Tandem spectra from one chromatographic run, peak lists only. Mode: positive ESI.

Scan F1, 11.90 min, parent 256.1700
61.0304	2
84.9590	14
84.9869	6
85.0223	1
120.0878	16
120.1437	1
138.1189	2
140.0645	3
156.8345	1
162.0903	15
162.1503	1
173.9976	3
181.9146	7
191.1278	11
198.9254	4
199.0695	4
254.1542	7
256.1691	100

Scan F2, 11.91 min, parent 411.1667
80.9476	13
87.0420	6
136.0593	13
181.0697	9
195.0710	11
197.0443	7
221.9663	4
223.0730	11
239.0555	19
292.8312	12
294.1013	3
318.7898	4
336.8358	5
354.0738	4
367.1642	6
369.1550	3
381.1897	7
411.1617	100

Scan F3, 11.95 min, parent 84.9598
64.1042	4
74.6143	7
81.9600	100
82.0011	6

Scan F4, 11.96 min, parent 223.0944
84.9600	76
84.9774	15
90.9753	44
96.0679	38
97.9455	100
124.9879	40
137.0840	45
137.9641	100
149.0238	51
150.0236	61
152.9805	46
153.9124	66
157.2007	14
164.9289	54
169.0596	25
180.9787	54
206.0403	55
223.0908	28

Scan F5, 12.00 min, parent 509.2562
69.0689	12
180.9036	15
209.0767	9
245.0536	9
265.0470	6
302.8242	4
352.1773	5
391.7667	7
397.8359	4
404.7673	5
405.7820	4
414.8969	14
434.0629	5
447.7303	12
449.1945	7
465.7663	13
476.2072	4
509.2574	100

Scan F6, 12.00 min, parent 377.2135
69.0797	3
136.0603	17
182.1548	11
196.0497	4
207.0697	18
231.0892	8
268.9258	3
276.2341	3
277.1451	9
278.1064	7
279.2839	3
309.8753	3
312.8144	8
317.1769	3
317.2347	1
342.0449	2
345.7094	4
377.2126	100

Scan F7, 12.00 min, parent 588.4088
62.0787	9
70.0651	20
72.0797	13
89.0619	15
133.0857	66
177.1107	10
319.9957	6
326.8965	6
422.1262	7
423.2571	16
459.3386	15
483.1726	10
493.7945	5
511.9478	16
512.0648	10
520.1799	5
582.3266	11
588.4087	100

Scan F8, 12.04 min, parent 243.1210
61.0850	4
74.9299	50
74.9456	8
86.0590	86
86.0832	8
100.0447	100
100.1010	6
106.9521	46
106.9792	4
106.9929	4
111.1388	8
123.1161	48
204.9166	3
227.0845	42
227.1260	5
243.1246	26

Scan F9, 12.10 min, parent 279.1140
73.0263	62
82.0260	27
82.9461	47
120.0778	37
123.0406	45
136.0611	67
137.0558	29
149.1184	8
164.0568	21
177.0901	33
184.2060	28
192.1008	85
192.1431	8
223.0942	45
229.9756	8
240.9095	14
263.8916	33
266.1512	100

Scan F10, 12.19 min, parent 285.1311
100.1130	90
125.0963	75
129.9561	29
163.0725	100
163.1423	3
168.0711	81
168.1280	3
170.9144	40
171.0236	43
192.1004	50
238.1604	42
271.8429	24

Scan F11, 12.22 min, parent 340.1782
76.9981	82
80.0223	16
81.0687	93
84.9084	31
84.9598	62
95.0829	100
111.0059	31
122.0631	51
167.0330	24
181.0835	26
193.1154	29
197.0749	59
223.0924	64
225.1119	30
241.1578	32
284.9226	97
299.3368	18
340.1768	88

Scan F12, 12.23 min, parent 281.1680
72.9365	54
89.0583	74
110.0062	39
110.0721	100
123.0390	43
165.0915	29
185.1323	42
186.0919	75
188.8932	38
222.0545	36
225.1102	35
231.0102	16
233.7876	41
249.2458	10
251.1287	29
251.9320	13
252.1239	47
263.1219	30

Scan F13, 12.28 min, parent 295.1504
80.0222	27
97.0381	25
102.0912	30
114.9709	22
123.1164	54
153.0872	21
178.0857	31
184.8902	22
202.1032	12
224.8582	19
233.1118	21
233.8560	12
234.1115	29
249.1483	40
249.1956	41
251.1222	22
265.1363	12
295.1489	100

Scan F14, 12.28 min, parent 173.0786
88.0110	55
88.0602	3
90.9032	14
91.0503	16
96.9608	100
96.9874	7
101.9377	63
101.9748	3
102.0341	47
127.0525	40
142.0743	18

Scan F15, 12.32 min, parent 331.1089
80.9473	26
93.0425	50
113.1034	24
138.0372	15
145.9446	17
159.0781	16
194.9358	19
210.0377	10
215.0880	100
221.8423	30
252.9817	34
253.1317	92
254.1362	47
260.9285	19
293.8264	23
296.0532	23
311.8898	30
320.8078	41

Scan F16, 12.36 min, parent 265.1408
82.1082	15
98.9736	29
111.0812	100
120.0785	74
128.9737	9
141.0928	63
173.0973	76
177.0554	29
177.0739	11
183.0050	13
200.9951	62
201.0258	10
205.0505	81
205.0938	9
209.0672	34
239.0818	46
249.0403	44
265.1403	52

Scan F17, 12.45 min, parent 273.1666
60.0818	6
79.0519	11
85.0637	9
88.9774	12
95.9718	5
133.0878	3
163.0832	2
167.0262	6
189.0189	9
189.0564	1
201.8878	11
205.9646	6
211.0682	4
213.0600	3
216.9101	5
217.9662	1
230.1522	6
273.1665	100

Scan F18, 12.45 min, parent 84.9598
75.0981	100

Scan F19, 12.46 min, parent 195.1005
83.0504	9
106.8715	12
113.9864	100
114.0290	8
114.0429	5
119.9163	43
125.9067	7
125.9572	10
137.1109	8
162.8814	10

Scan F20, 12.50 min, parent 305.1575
63.9650	2
84.9584	10
90.9762	8
97.1021	7
100.0733	3
144.1222	2
144.1401	2
160.0444	4
176.9993	4
189.0203	7
201.9590	3
211.8654	8
219.1329	5
247.0891	3
249.0413	7
270.9978	4
301.2772	3
305.1566	100

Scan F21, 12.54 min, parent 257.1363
62.9814	24
72.9873	26
100.0736	24
113.0093	12
129.8766	24
132.1000	53
151.1172	33
156.1362	69
156.1547	49
171.9630	9
173.9989	20
185.0976	28
196.9084	21
199.9264	34
213.1385	34
217.9861	38
222.7697	8
257.1340	100

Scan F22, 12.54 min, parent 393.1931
67.0523	17
87.0417	38
106.1249	29
123.1153	45
133.0853	89
164.0570	71
177.1274	39
194.9978	22
213.1243	67
250.1341	90
278.1763	31
301.8290	51
331.1845	27
344.8506	61
351.0739	37
353.8872	85
362.1903	100
370.1684	56

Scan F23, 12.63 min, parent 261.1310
84.9615	11
107.0713	13
109.0336	5
113.0262	13
125.9337	3
136.0608	14
150.9543	18
151.0087	15
156.8860	10
173.0238	19
183.0584	12
183.0945	3
185.0765	12
203.0675	17
203.0926	4
212.9453	9
218.0738	4
261.1313	100

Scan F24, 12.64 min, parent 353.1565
70.9795	12
85.0641	15
114.0372	22
145.0486	9
152.0791	11
160.0478	16
175.0613	14
186.9203	12
217.0638	10
217.8676	12
241.9395	10
285.0345	9
295.1161	11
296.1834	15
310.1281	22
319.1839	9
321.1724	10
353.1546	100

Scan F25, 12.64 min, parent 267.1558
75.9342	5
113.9394	12
116.0717	5
131.0205	6
137.0537	20
153.0183	29
161.1355	7
165.0571	12
165.1951	5
197.1733	8
207.1022	29
209.0128	10
209.0447	25
227.0597	52
250.1438	8
250.1602	4
251.0971	4
267.1581	100

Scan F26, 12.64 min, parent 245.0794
70.0283	100
70.0726	4
71.0478	56
84.9603	31
86.9761	14
88.0430	16
101.9474	39
102.0908	53
126.9672	82
126.9803	70
141.8385	32
171.1506	13

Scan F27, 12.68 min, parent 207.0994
63.9709	7
81.0682	100
81.1152	4
82.9803	99
84.9595	66
120.0892	59
120.1379	6
128.1257	19
128.9431	50
131.0853	29
132.1700	13
136.1471	18
136.9696	82
137.0237	4
161.1010	56
177.0859	19
198.0824	79
198.1166	5

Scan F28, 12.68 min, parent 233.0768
86.0963	78
113.0577	47
113.0906	3
131.1040	21
139.0695	42
145.0174	3
147.9286	68
147.9834	5
150.8701	100
150.9183	8
150.9522	3
164.0682	67
164.1205	6
217.0762	23
220.9146	15

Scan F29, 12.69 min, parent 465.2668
100.0220	30
187.0193	9
244.9135	8
251.0880	10
290.0938	11
303.9195	5
312.3250	6
325.1313	7
334.2402	5
347.0366	6
358.0048	4
377.1918	13
384.1992	7
401.9115	13
406.9695	5
434.1271	9
449.1817	9
465.2667	100

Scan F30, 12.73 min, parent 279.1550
71.0129	34
80.9463	38
93.9743	39
95.0479	47
100.9912	43
109.0998	62
111.0106	88
112.9586	30
126.9841	26
163.0696	60
207.0993	45
208.0882	100
210.0019	24
212.9428	27
218.0804	30
220.1666	40
249.1089	99
249.1478	85

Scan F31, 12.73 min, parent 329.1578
69.0693	22
72.0791	12
81.0674	17
83.0535	7
133.0822	11
141.0896	35
181.0808	6
181.1601	3
184.9939	3
213.9948	3
243.1595	100
243.2262	7
244.0355	4
247.1846	11
248.1627	14
248.8587	3
255.2869	3
329.1573	90

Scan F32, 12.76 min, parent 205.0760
81.9545	52
84.9584	33
93.0658	28
95.0684	100
101.9234	24
107.0842	29
111.1273	9
168.8892	58
178.0632	40

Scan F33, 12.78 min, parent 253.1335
60.0507	44
72.0807	36
81.0665	50
81.9491	48
89.0614	100
101.0589	18
137.0956	44
140.9109	18
141.0467	27
159.1178	20
167.9944	56
168.1079	41
195.0677	29
207.1166	12
208.0917	47
209.1353	37
213.0849	22
239.9973	54

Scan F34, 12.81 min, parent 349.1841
124.0364	17
136.0633	12
136.9308	11
173.0447	9
179.1013	5
193.0781	10
203.0562	4
228.1682	10
231.0870	10
236.1010	7
236.1261	9
236.1493	3
265.1471	10
273.0097	8
277.9082	6
293.0847	3
314.9881	7
349.1849	100

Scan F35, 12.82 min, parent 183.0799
69.9493	21
80.9715	9
84.9596	17
96.9587	10
97.8539	5
97.9683	41
98.9630	70
98.9842	100
99.0134	6
100.9290	11
100.9890	23
112.0742	12
127.9760	11
128.1431	42
130.1558	13
138.9569	16
140.9575	7
147.0413	4

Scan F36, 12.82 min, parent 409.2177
123.0434	34
133.0872	18
134.0416	20
180.9975	52
225.1057	70
225.9127	29
235.7695	17
240.0891	39
260.2069	13
293.1382	14
303.7978	56
342.0105	14
342.1483	17
361.8114	12
377.1942	47
391.2083	30
393.0815	43
409.2196	100

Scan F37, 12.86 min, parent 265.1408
86.0959	90
86.1230	13
133.8926	33
135.0786	94
135.1327	5
157.8902	34
163.0829	20
163.1224	2
165.2083	7
187.1584	18
219.0447	23
219.1070	19
248.1266	34
248.1595	7
249.1453	44
256.0884	26
265.1405	100

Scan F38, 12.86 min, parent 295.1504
84.9594	26
98.9165	40
109.9817	19
111.0137	15
132.0450	29
165.0511	100
165.0840	13
167.0358	35
179.1044	43
179.1456	6
214.9162	9
224.9096	21
234.0224	17
235.1174	36
235.1493	5
237.1082	23
247.8879	35
295.1493	9

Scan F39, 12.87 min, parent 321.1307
80.0230	47
83.0861	63
112.1087	8
189.0414	100
189.1171	5
191.1398	55
193.0420	33
207.0993	26
215.8637	50
219.1192	5
222.0200	15
225.0563	45
233.0689	45
251.1234	22
260.8898	8
263.1196	39
265.1410	68
277.0944	44

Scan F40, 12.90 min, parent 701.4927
218.1116	3
226.9503	2
275.1312	2
456.7674	1
554.2318	1
566.7715	2
568.8235	3
577.1588	1
578.0001	1
589.6594	2
599.6111	2
618.9233	2
649.5257	9
649.6375	1
667.7128	1
668.6461	1
695.8900	3
701.4932	100

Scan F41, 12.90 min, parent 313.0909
87.9571	23
89.0574	61
97.9689	20
99.0434	69
123.0436	29
155.0284	63
159.0625	39
160.0663	30
162.0980	31
169.9132	86
181.0218	28
181.0445	100
183.0948	23
214.9066	26
221.0847	48
225.1721	42
253.1071	78
268.8779	56

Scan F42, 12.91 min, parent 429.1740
80.9460	4
83.0480	7
89.0219	4
90.9748	5
213.0727	17
214.0699	4
217.1061	9
239.0844	7
248.1248	6
268.8732	3
292.8109	2
320.8121	7
348.7719	5
358.6975	6
364.0964	6
384.1989	4
392.8019	3
429.1720	100

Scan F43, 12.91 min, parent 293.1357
107.9655	40
114.8707	3
133.1004	24
140.1032	43
141.1077	21
141.1397	3
165.0516	16
174.1369	5
194.9896	14
211.0645	44
217.1097	7
219.8574	39
225.1275	4
237.1054	19
237.1352	3
248.0299	4
275.1042	15
293.1321	100

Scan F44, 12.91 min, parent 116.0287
60.9855	67
72.0803	100
72.1197	4
75.3287	7
76.1710	7

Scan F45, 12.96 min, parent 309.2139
60.0423	85
71.0480	58
80.9477	63
126.0523	29
128.0701	54
145.0647	40
184.1687	82
187.1138	100
206.1473	20
224.8746	33
237.1024	71
250.1765	38
251.1271	51
251.2117	99
274.2178	25
279.1173	26
279.8608	29
280.1569	17

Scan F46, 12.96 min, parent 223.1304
81.0680	58
86.9551	61
96.9377	15
96.9613	48
97.9423	16
101.0116	12
107.0869	56
111.0811	33
116.0285	19
134.0887	13
137.9644	73
141.9328	24
142.9354	100
150.9042	9
156.8893	71
181.1317	37
194.1120	14
223.1292	22

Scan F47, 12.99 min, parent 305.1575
90.9765	1
123.9069	7
158.9868	17
159.0425	1
159.0670	6
165.0609	1
177.0667	1
178.9490	6
178.9896	1
199.0041	1
223.0972	4
261.1517	4
261.1742	1
289.1904	3
289.6932	3
293.7152	1
305.1571	100

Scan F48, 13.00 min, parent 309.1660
84.0437	8
84.9601	13
97.9668	21
99.0439	50
125.0226	8
126.0490	8
171.8565	9
184.1715	12
187.8593	6
206.1505	35
224.9124	15
234.8990	6
250.9049	24
251.2088	32
279.1523	14
280.1626	8
306.7725	27
309.1654	100

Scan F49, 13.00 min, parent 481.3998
90.9775	32
140.1439	52
224.1611	28
236.1068	21
288.9272	22
298.8423	36
342.2647	34
363.7142	26
392.6850	26
401.1107	32
401.8991	68
413.9132	14
417.7943	20
423.2222	29
447.7528	18
450.2111	21
451.2323	26
481.4003	100

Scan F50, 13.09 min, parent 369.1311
121.0601	59
167.0074	26
179.8853	24
193.0530	87
226.9086	6
244.7907	24
251.0522	45
251.0855	8
257.1724	20
269.1565	18
270.0516	43
295.1489	13
298.8629	10
304.8100	53
304.8584	19
337.1556	16
337.1943	22
369.1289	100

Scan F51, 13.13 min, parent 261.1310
84.9592	7
123.0816	9
123.1028	2
133.9089	20
133.9408	2
143.1069	19
143.1397	2
151.9221	13
156.1722	14
157.8708	6
175.1895	2
203.0288	12
209.1373	22
209.1999	1
242.8759	20
242.9322	1
244.2265	7
261.1300	100

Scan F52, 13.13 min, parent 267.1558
86.0583	14
105.0944	7
109.0268	11
112.0510	10
121.1007	21
135.0660	3
154.8699	7
165.0903	15
179.1103	18
183.0490	12
191.0357	6
191.1058	9
191.2093	4
209.8683	13
209.9168	2
225.0195	6
251.1221	6
267.1571	100

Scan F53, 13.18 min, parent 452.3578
71.0845	7
130.1218	8
203.0285	4
207.0971	10
236.8939	5
256.0739	9
294.8821	5
296.1083	6
303.9796	19
313.9616	8
319.0673	4
321.9216	4
347.7663	5
392.3295	5
393.1846	8
436.2456	6
437.2310	4
452.3559	100

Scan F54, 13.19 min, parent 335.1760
80.9464	30
84.9611	70
88.0383	44
99.0427	13
111.0009	100
135.0418	32
136.0614	34
181.0495	41
202.1036	49
205.9456	85
207.0611	14
223.0915	40
277.1062	57
291.0966	43
302.9574	38
303.1349	55
306.1723	45
320.2235	42

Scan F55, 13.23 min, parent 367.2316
121.0614	10
131.0816	29
176.1426	45
177.1440	22
190.0853	100
191.0897	10
209.8971	14
216.8582	7
229.1189	21
237.1095	10
293.1371	11
293.1684	12
295.1875	24
309.1653	13
325.7863	13
335.1778	14
337.1997	25
349.8098	9

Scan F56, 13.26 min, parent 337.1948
80.9471	51
135.0413	46
143.9961	25
149.0714	85
157.1022	54
175.1698	14
186.0394	40
221.0834	45
228.8840	11
235.1769	59
248.8391	66
249.1387	69
251.1294	10
260.8063	48
262.8202	41
321.2021	25
331.1661	10
337.1965	100

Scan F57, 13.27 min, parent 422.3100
80.9468	28
89.0590	28
90.9769	62
133.0845	14
159.0814	9
184.0573	26
215.8974	8
218.9185	17
248.1386	10
284.0703	24
289.1253	9
293.1314	14
317.1517	10
337.1640	19
361.1554	13
378.2159	9
407.2299	12
422.3077	100

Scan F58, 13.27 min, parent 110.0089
65.0381	4
69.9837	55
70.0284	8
70.9385	13
81.9365	55
82.0528	100
82.0785	12
82.0896	8
84.9469	38
84.9757	2

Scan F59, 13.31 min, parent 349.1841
90.0620	10
90.9765	6
168.1374	20
177.0924	20
179.0666	24
193.0856	10
214.9112	6
227.0930	10
235.0995	7
241.0534	14
249.1455	15
251.8525	3
269.0071	2
284.8427	16
307.1871	6
318.8324	3
333.1892	16
349.1803	100

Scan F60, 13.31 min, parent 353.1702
80.9472	36
98.0452	50
128.0527	36
135.0772	36
154.0527	25
182.0874	18
205.9272	64
210.9006	26
215.1013	53
224.1628	14
238.1414	80
238.8682	15
240.8827	100
245.1307	39
251.1453	14
290.9210	23
295.8682	20
307.0009	52

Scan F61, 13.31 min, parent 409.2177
87.0992	14
105.0548	30
129.1035	19
134.0446	20
153.0884	24
160.0403	33
161.0363	20
164.0857	17
223.0942	12
265.1040	41
277.1383	17
289.8342	17
320.8134	28
321.1490	15
322.2050	23
334.8718	18
337.9950	22
409.2192	100

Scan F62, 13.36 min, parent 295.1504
80.9466	89
80.9662	14
139.0734	43
153.0510	37
158.8796	100
158.9329	8
166.0308	15
168.8714	92
175.9397	12
197.8914	32
206.1148	84
207.0961	92
215.0904	20
235.8127	22
237.0404	44
277.1391	36
285.0879	29
295.1470	74

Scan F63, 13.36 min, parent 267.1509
83.0484	100
99.9802	73
137.0558	79
144.1019	8
154.9635	69
157.1022	50
157.9581	11
173.0673	25
186.1336	44
196.0890	7
209.8754	42
209.9060	5
221.1518	31
222.9104	34
227.0332	49
232.0822	17
244.9390	16
267.1542	76

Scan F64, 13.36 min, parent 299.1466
80.0219	36
82.9437	94
100.0745	43
102.0883	27
105.0669	71
107.0826	80
112.9575	30
145.0992	70
151.0007	72
179.1106	23
180.1740	39
206.0134	14
207.0985	64
209.1190	64
235.1154	100
237.1084	18
239.0679	100
284.2558	50

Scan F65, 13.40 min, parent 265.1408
92.9114	8
118.8723	26
123.1143	68
123.1610	4
161.1274	100
161.1819	7
163.0843	59
163.1328	4
182.9551	59
183.0332	2
200.1631	9
204.8249	33
209.0472	31
235.1286	17
237.0963	8
265.1418	27

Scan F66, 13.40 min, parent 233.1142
67.9571	5
80.9475	63
80.9960	2
84.9588	100
100.9934	3
148.1126	40
175.1112	11
189.0408	22
192.1731	54
192.2328	2
220.7858	9

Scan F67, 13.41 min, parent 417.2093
80.9459	7
90.9746	61
90.9997	6
105.0702	5
136.9643	13
179.0654	33
213.0419	17
326.0305	11
346.7727	10
349.2561	31
356.8144	16
372.2161	10
375.9805	9
379.0929	9
388.1772	8
388.4402	5
401.1121	29
417.2086	100

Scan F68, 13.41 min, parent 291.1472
106.0707	52
107.1443	25
120.0540	19
124.1193	65
140.9123	37
141.0102	62
144.0672	81
151.0506	39
160.1325	24
162.0761	57
180.8695	35
208.9825	33
218.8615	28
220.0783	21
244.9007	100
252.9411	95
273.0697	62
291.1483	48

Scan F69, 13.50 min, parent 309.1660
80.9486	6
119.9994	16
125.0956	18
130.0606	9
150.0511	25
195.0989	11
220.8609	7
223.0901	10
224.8594	9
231.1389	21
235.0920	11
237.1075	8
248.1365	9
249.9340	14
250.9149	10
252.2103	13
263.1134	10
309.1693	100

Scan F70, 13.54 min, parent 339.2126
70.0677	19
83.0504	19
90.9755	29
111.0799	25
137.0536	11
162.0759	14
167.0686	11
186.0567	8
188.8307	9
195.1001	8
209.0779	14
211.0939	14
226.9356	10
241.1051	10
253.1369	16
274.8848	9
310.1683	8
339.2106	100

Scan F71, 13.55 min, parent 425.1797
86.9472	3
140.1417	12
205.0424	7
220.9417	6
226.9930	5
235.1235	3
250.7275	3
251.1221	6
251.9757	10
286.0929	3
293.1701	3
296.1145	11
297.1306	3
327.1546	6
390.9789	3
407.2028	7
408.0426	3
425.1790	100

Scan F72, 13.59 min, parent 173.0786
85.9446	71
85.9836	2
86.0057	3
86.9518	25
86.9764	4
96.9594	100
96.9797	15
97.9658	28
100.9277	11
110.0773	6

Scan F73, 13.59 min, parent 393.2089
96.9939	15
123.0392	37
146.0269	38
164.0542	100
164.1059	7
190.0969	55
198.9902	37
224.9714	8
237.1042	23
251.1254	27
273.8569	12
278.9469	76
312.8359	71
312.9151	4
315.8205	28
319.1385	16
326.7290	14
377.1962	21

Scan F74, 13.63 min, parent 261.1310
126.9470	3
130.0862	13
130.1379	1
137.0552	12
162.0897	9
174.8623	10
174.8936	1
186.9035	7
186.9417	1
217.1786	3
220.2463	2
222.0012	1
261.1312	100

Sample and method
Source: Homo sapiens
Acquired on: 6540 Q-TOF LC/MS
Preparation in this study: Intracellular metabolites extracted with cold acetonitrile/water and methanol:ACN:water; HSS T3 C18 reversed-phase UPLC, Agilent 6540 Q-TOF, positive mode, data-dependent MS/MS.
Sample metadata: material: MAIT cells (CD161+ TCR Va7.2+), intracellular extract; treatment: anti-CD3/CD28 antibodies; time: 16 h
Study: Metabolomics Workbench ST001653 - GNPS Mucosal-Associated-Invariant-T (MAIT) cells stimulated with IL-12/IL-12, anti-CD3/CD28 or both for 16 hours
